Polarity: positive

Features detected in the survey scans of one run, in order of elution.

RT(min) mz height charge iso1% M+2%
4.39 755.184 2.4e1 - - -
4.39 115.965 1.6e1 - - -
4.41 801.171 3.9e1 - - -
4.41 664.078 3.4e1 - - -
4.41 421.065 2.3e1 - - -
4.42 1464.267 4.8e1 1 83 -
4.42 1411.367 3.8e1 - - -
4.42 652.127 2.5e1 - - -
4.42 177.054 2.1e1 - - -
4.42 143.116 1.1e1 - - -
4.43 802.187 2.3e1 - - -
4.43 169.977 9.5e0 - - -
4.44 102.090 2.6e1 - - -
4.44 559.047 1.9e1 - - -
4.44 171.992 1.1e1 - - -
4.46 115.967 1.5e1 - - -
4.46 158.000 1.1e1 - - -
4.48 611.152 3.8e1 - - -
4.48 154.999 3.2e1 - - -
4.49 737.083 3.2e1 - - -
4.49 111.985 1.6e1 - - -
4.51 130.967 4.9e1 - - -
4.51 374.227 2.2e1 - - -
4.51 484.250 1.6e1 - - -
4.51 185.981 1.4e1 - - -
4.52 115.963 1.6e1 - - -
4.52 114.969 1.5e1 - - -
4.52 715.133 4.5e1 - - -
4.52 653.132 4.4e1 - - -
4.52 159.961 1.0e1 - - -
4.53 596.169 5.5e1 - - -
4.53 578.144 9.1e0 - - -
4.54 611.159 3.0e1 - - -
4.54 158.005 1.4e1 - - -
4.55 186.958 3.5e1 - - -
4.56 102.093 2.5e1 - - -
4.56 110.017 1.4e1 - - -
4.57 757.199 5.1e1 - - -
4.57 496.219 2.2e1 - - -
4.57 147.049 8.1e0 - - -
4.58 565.160 1.9e1 - - -
4.59 169.973 1.5e1 - - -
4.60 114.966 1.1e1 - - -
4.60 515.137 9.1e0 - - -
4.61 111.980 2.1e1 - - -
4.61 100.505 1.0e1 - - -
4.62 154.997 3.4e1 - - -
4.62 163.133 2.6e1 - - -
4.62 171.994 1.4e1 - - -
4.62 756.335 1.2e1 - - -
4.63 111.018 4.6e1 - - -
4.63 112.016 2.2e1 - - -
4.63 143.104 9.1e0 - - -
4.65 137.062 2.8e1 - - -
4.65 625.168 2.8e1 - - -
4.67 609.172 3.3e1 - - -
4.67 201.003 9.3e0 - - -
4.68 165.054 4.9e1 - - -
4.69 540.240 3.1e1 - - -
4.72 201.009 1.6e1 - - -
4.72 158.003 1.5e1 - - -
4.73 128.952 5.3e1 - - -
4.73 102.090 2.4e1 - - -
4.73 754.257 1.4e1 - - -
4.74 130.008 1.3e1 - - -
4.74 655.183 4.9e1 - - -
4.74 831.218 4.0e1 - - -
4.74 437.990 2.1e1 - - -
4.74 111.982 1.7e1 - - -
4.75 241.883 1.0e1 - - -
4.76 578.155 1.5e1 - - -
4.76 480.105 1.0e1 - - -
4.77 479.109 3.6e1 - - -
4.79 201.013 1.3e1 - - -
4.79 145.931 1.2e1 - - -
4.83 758.345 2.9e1 - - -
4.84 143.962 1.0e1 - - -
4.85 1134.177 2.2e1 - - -
4.85 148.050 1.3e1 - - -
4.85 209.147 2.2e1 - - -
4.86 813.152 3.4e1 - - -
4.86 795.132 3.3e1 - - -
4.86 1595.320 2.9e1 - - -
4.86 776.226 2.7e1 - - -
4.86 1542.420 2.6e1 - - -
4.86 159.966 1.1e1 - - -
4.86 112.961 9.7e0 - - -
4.87 413.061 4.1e1 - - -
4.87 797.663 2.6e1 2 96 -
4.87 211.130 2.0e1 - - -
4.87 185.989 1.0e1 - - -
4.88 102.089 2.2e1 - - -
4.89 114.973 9.1e0 - - -
4.90 625.176 3.2e1 - - -
4.90 624.269 1.9e1 - - -
4.90 110.014 1.4e1 - - -
4.90 171.990 9.1e0 - - -
4.90 577.148 4.9e1 - - -
4.90 182.986 2.0e1 - - -
4.90 100.508 1.3e1 - - -
4.90 142.959 1.0e1 - - -
4.91 607.155 1.4e1 - - -
4.93 463.125 2.9e1 - - -
4.93 852.261 1.6e1 - - -
4.94 321.058 2.1e1 - - -
4.94 110.019 1.4e1 - - -
4.95 225.077 2.1e1 - - -
4.95 208.070 1.2e1 - - -
4.96 186.961 3.3e1 - - -
4.96 145.930 1.7e1 - - -
4.97 577.155 4.8e1 - - -
4.98 128.952 5.5e1 - - -
4.98 111.517 9.1e0 - - -
5.00 700.177 2.5e1 - - -
5.00 169.978 1.5e1 - - -
5.01 142.959 1.0e1 - - -
5.01 534.212 1.4e1 - - -
5.02 511.239 9.1e0 - - -
5.03 594.261 4.3e1 - - -
5.03 115.964 1.7e1 - - -
5.04 237.107 1.7e1 - - -
5.05 186.956 3.7e1 - - -
5.07 589.182 2.6e1 - - -
5.07 154.996 3.3e1 - - -
5.07 145.926 1.1e1 - - -
5.10 509.125 4.9e1 - - -
5.11 127.038 1.1e1 - - -
5.12 163.059 8.4e0 - - -
5.13 787.203 4.8e1 - - -
5.13 552.238 3.3e1 - - -
5.13 147.041 8.3e0 - - -
5.15 186.959 4.3e1 - - -
5.15 393.202 2.9e1 - - -
5.15 201.006 1.9e1 - - -
5.16 159.968 1.4e1 - - -
5.17 588.316 2.1e1 - - -
5.18 112.014 3.2e1 - - -
5.18 640.194 1.9e1 - - -
5.18 799.162 1.7e1 - - -
5.20 111.985 2.7e1 - - -
5.21 433.117 2.7e1 - - -
5.21 477.276 2.3e1 - - -
5.21 110.017 2.0e1 - - -
5.21 111.518 8.4e0 - - -
5.22 772.197 1.6e1 - - -
5.23 209.154 2.1e1 - - -
5.23 142.964 9.6e0 - - -
5.24 105.031 3.4e1 - - -
5.24 264.975 1.2e1 - - -
5.26 114.970 1.2e1 - - -
5.26 743.271 8.1e0 - - -
5.29 829.176 3.6e1 1 40 -
5.29 633.081 3.5e1 - - -
5.30 182.975 1.9e1 - - -
5.30 332.080 1.7e1 - - -
5.30 493.477 1.1e1 - - -
5.31 496.136 5.5e1 1 33 -
5.31 757.195 3.9e1 - - -
5.31 330.074 1.1e1 - - -
5.32 522.240 3.3e1 - - -
5.32 469.044 1.8e1 - - -
5.32 565.165 1.0e1 - - -
5.32 112.957 1.0e1 - - -
5.33 507.111 5.4e1 - - -
5.33 112.016 2.4e1 - - -
5.34 159.961 1.5e1 - - -
5.34 115.965 1.9e1 - - -
5.35 159.967 1.4e1 - - -
5.36 195.136 4.3e1 - - -
5.36 266.058 2.4e1 - - -
5.36 465.219 2.2e1 - - -
5.38 182.983 2.2e1 - - -
5.40 186.956 4.2e1 - - -
5.40 201.011 1.4e1 - - -
5.40 110.019 1.3e1 - - -
5.40 835.261 3.6e1 - - -
5.42 100.509 1.4e1 - - -
5.43 684.172 9.7e0 - - -
5.44 185.987 1.1e1 - - -
5.44 111.517 1.0e1 - - -
5.45 112.018 2.0e1 - - -
5.45 110.016 1.7e1 - - -
5.46 111.020 4.9e1 - - -
5.46 720.206 2.4e1 1 21 -
5.48 128.953 5.5e1 - - -
5.50 114.969 1.4e1 - - -
5.50 100.506 1.2e1 - - -
5.50 588.079 1.2e1 - - -
5.51 331.081 5.3e1 - - -
5.52 671.187 3.0e1 - - -
5.52 171.989 1.8e1 - - -
5.54 463.204 1.3e1 - - -
5.54 149.955 1.3e1 - - -
5.56 715.194 2.7e1 - - -
5.57 557.163 3.1e1 - - -
5.58 595.298 2.3e1 - - -
5.58 115.963 2.3e1 - - -
5.60 112.014 3.3e1 - - -
5.60 182.988 2.2e1 - - -
5.61 139.986 2.4e1 - - -
5.61 143.958 1.2e1 - - -
5.62 185.986 1.5e1 - - -
5.63 157.997 1.4e1 - - -
5.64 186.956 4.7e1 - - -
5.64 599.313 3.6e1 - - -
5.64 660.185 3.0e1 - - -
5.64 102.088 2.6e1 - - -
5.64 110.018 2.2e1 - - -
5.65 154.999 3.4e1 - - -
5.65 100.011 9.1e0 - - -
5.67 185.980 9.1e0 - - -
5.69 659.153 5.3e1 1 37 -
5.70 568.174 3.5e1 - - -
5.71 269.171 8.6e0 - - -
5.72 692.213 1.5e1 - - -
5.72 100.507 1.4e1 - - -
5.74 772.223 2.8e1 1 64 -
5.74 201.005 1.9e1 - - -
5.74 111.520 1.1e1 - - -
5.75 110.017 2.6e1 - - -
5.75 115.964 2.0e1 - - -
5.77 186.955 3.7e1 - - -
5.77 492.111 9.1e0 - - -
5.78 331.075 3.5e1 - - -
5.79 117.934 9.1e0 - - -
5.80 114.967 1.2e1 - - -
5.80 149.953 1.0e1 - - -
5.80 451.243 9.1e0 - - -
5.81 102.091 2.5e1 - - -
5.83 154.995 3.4e1 - - -
5.83 169.977 2.0e1 - - -
5.83 177.055 1.4e1 - - -
5.83 468.231 1.3e1 - - -
5.85 111.517 9.3e0 - - -
5.88 1209.329 1.9e1 - - -
5.89 100.508 2.0e1 - - -
5.90 139.039 3.9e1 - - -
5.90 171.152 1.4e1 - - -
5.90 241.886 1.3e1 - - -
5.90 185.985 1.2e1 - - -
5.90 776.189 1.0e1 - - -
5.91 121.031 3.1e1 - - -
5.92 527.143 1.6e1 - - -
5.93 358.136 5.1e1 - - -
5.94 115.964 2.1e1 - - -
5.94 143.950 1.2e1 - - -
5.96 102.091 2.5e1 - - -
5.96 169.977 2.0e1 - - -
5.96 111.980 1.8e1 - - -
5.96 184.982 8.1e0 - - -
5.97 128.954 4.8e1 - - -
5.99 102.014 9.1e0 - - -
5.99 111.521 9.1e0 - - -
6.00 241.881 1.3e1 - - -
6.00 186.953 4.3e1 - - -
6.00 159.965 1.5e1 - - -
6.00 149.949 1.0e1 - - -
6.03 154.996 3.6e1 - - -
6.03 258.891 1.1e1 - - -
6.05 114.972 9.1e0 - - -
6.05 112.016 3.7e1 - - -
6.05 469.107 3.5e1 - - -
6.06 159.960 9.7e0 - - -
6.07 660.202 3.1e1 - - -
6.07 117.956 1.0e1 - - -
6.09 331.080 2.0e1 - - -
6.10 110.021 1.8e1 - - -
6.10 493.143 1.0e1 - - -
6.11 111.982 2.4e1 - - -
6.11 201.006 2.0e1 - - -
6.11 156.975 1.3e1 - - -
6.11 1310.127 1.0e1 - - -
6.11 671.195 3.0e1 - - -
6.13 630.128 2.0e1 - - -
6.13 169.979 1.9e1 - - -
6.15 140.991 9.1e0 - - -
6.16 185.984 1.1e1 - - -
6.17 110.018 2.5e1 - - -
6.18 154.995 2.9e1 - - -
6.19 182.977 3.1e1 - - -
6.19 201.011 1.5e1 - - -
6.20 145.933 1.5e1 - - -
6.21 117.962 8.2e0 - - -
6.22 169.981 1.5e1 - - -
6.22 823.353 1.3e1 - - -
6.22 114.969 1.1e1 - - -
6.23 111.985 2.6e1 - - -
6.23 171.993 1.8e1 - - -
6.24 186.957 4.8e1 - - -
6.24 114.964 1.3e1 - - -
6.26 112.014 3.3e1 - - -
6.27 115.965 3.1e1 - - -
6.27 154.998 3.1e1 - - -
6.27 112.956 1.7e1 - - -
6.27 158.001 1.1e1 - - -
6.28 331.090 1.5e1 - - -
6.28 142.965 9.1e0 - - -
6.29 111.981 3.5e1 - - -
6.29 509.142 2.1e1 - - -
6.29 331.082 1.6e1 - - -
6.31 895.235 9.1e0 - - -
6.32 399.192 3.3e1 - - -
6.32 714.284 3.0e1 - - -
6.32 161.133 2.9e1 - - -
6.33 481.318 4.5e1 - - -
6.33 431.134 4.4e1 - - -
6.33 301.248 3.2e1 - - -
6.33 714.292 2.4e1 - - -
6.33 169.980 1.9e1 - - -
6.33 157.994 1.1e1 - - -
6.34 111.987 1.8e1 - - -
6.35 612.156 1.0e1 - - -
6.36 114.967 1.3e1 - - -
6.36 269.082 8.1e0 - - -
6.37 110.016 2.5e1 - - -
6.37 100.511 1.5e1 - - -
6.37 142.959 8.2e0 - - -
6.38 479.146 9.1e0 - - -
6.38 115.963 2.1e1 - - -
6.38 780.245 1.7e1 - - -
6.38 145.928 1.1e1 - - -
6.39 832.142 2.9e1 - - -
6.40 556.153 5.5e1 - - -
6.40 177.057 3.1e1 - - -
6.40 881.142 1.2e1 - - -
6.41 177.053 4.8e1 - - -
6.41 802.203 4.6e1 - - -
6.41 255.213 3.3e1 - - -
6.41 807.190 3.2e1 - - -
6.41 111.518 1.3e1 - - -
6.41 521.260 8.5e0 - - -
6.42 281.226 2.0e1 - - -
6.42 112.963 1.5e1 - - -
6.42 419.076 1.2e1 - - -
6.43 139.989 1.7e1 - - -
6.44 201.010 2.0e1 - - -
6.48 111.522 1.0e1 - - -
6.49 171.997 1.4e1 - - -
6.50 201.005 2.4e1 - - -
6.50 114.970 1.7e1 - - -
6.51 186.956 4.6e1 - - -
6.51 111.983 2.9e1 - - -
6.53 185.981 1.2e1 - - -
6.54 115.964 2.5e1 - - -
6.55 112.015 4.4e1 - - -
6.57 171.992 1.4e1 - - -
6.57 114.973 1.0e1 - - -
6.59 154.997 4.3e1 - - -
6.60 111.519 1.4e1 - - -
6.60 110.017 2.5e1 - - -
6.60 100.012 9.1e0 - - -
6.62 158.003 1.3e1 - - -
6.62 729.372 1.1e1 - - -
6.63 112.961 1.5e1 - - -
6.68 154.993 3.2e1 - - -
6.70 115.961 2.0e1 - - -
6.71 114.971 1.1e1 - - -
6.72 171.989 1.7e1 - - -
6.72 317.246 9.1e0 - - -
6.73 102.090 2.1e1 - - -
6.73 184.983 1.3e1 - - -
6.74 803.236 1.6e1 - - -
6.76 182.977 3.4e1 - - -
6.77 112.013 3.6e1 - - -
6.78 112.016 4.9e1 - - -
6.78 117.933 9.1e0 - - -
6.79 110.018 3.4e1 - - -
6.81 100.507 2.3e1 - - -
6.81 185.981 1.2e1 - - -
6.82 142.957 9.4e0 - - -
6.83 186.957 5.2e1 - - -
6.84 185.986 1.8e1 - - -
6.84 331.081 9.1e0 - - -
6.85 877.248 9.1e0 - - -
6.86 169.979 3.1e1 - - -
6.87 169.976 2.2e1 - - -
6.89 154.995 3.3e1 - - -
6.89 149.957 9.1e0 - - -
6.90 201.010 2.1e1 - - -
6.90 171.992 1.4e1 - - -
6.93 186.957 4.7e1 - - -
6.96 111.519 1.7e1 - - -
6.96 114.968 1.4e1 - - -
6.97 142.962 1.0e1 - - -
6.98 102.090 2.7e1 - - -
6.98 184.982 1.6e1 - - -
6.99 557.163 2.5e1 - - -
6.99 139.987 1.9e1 - - -
6.99 176.961 9.1e0 - - -
6.99 809.248 8.1e0 - - -
7.00 147.957 1.0e1 - - -
7.01 111.517 1.1e1 - - -
7.02 599.304 3.9e1 - - -
7.02 111.984 2.8e1 - - -
7.03 100.508 1.9e1 - - -
7.04 140.992 9.8e0 - - -
7.04 258.888 1.3e1 - - -
7.05 509.145 9.1e0 - - -
7.07 241.886 1.7e1 - - -
7.07 184.979 1.4e1 - - -
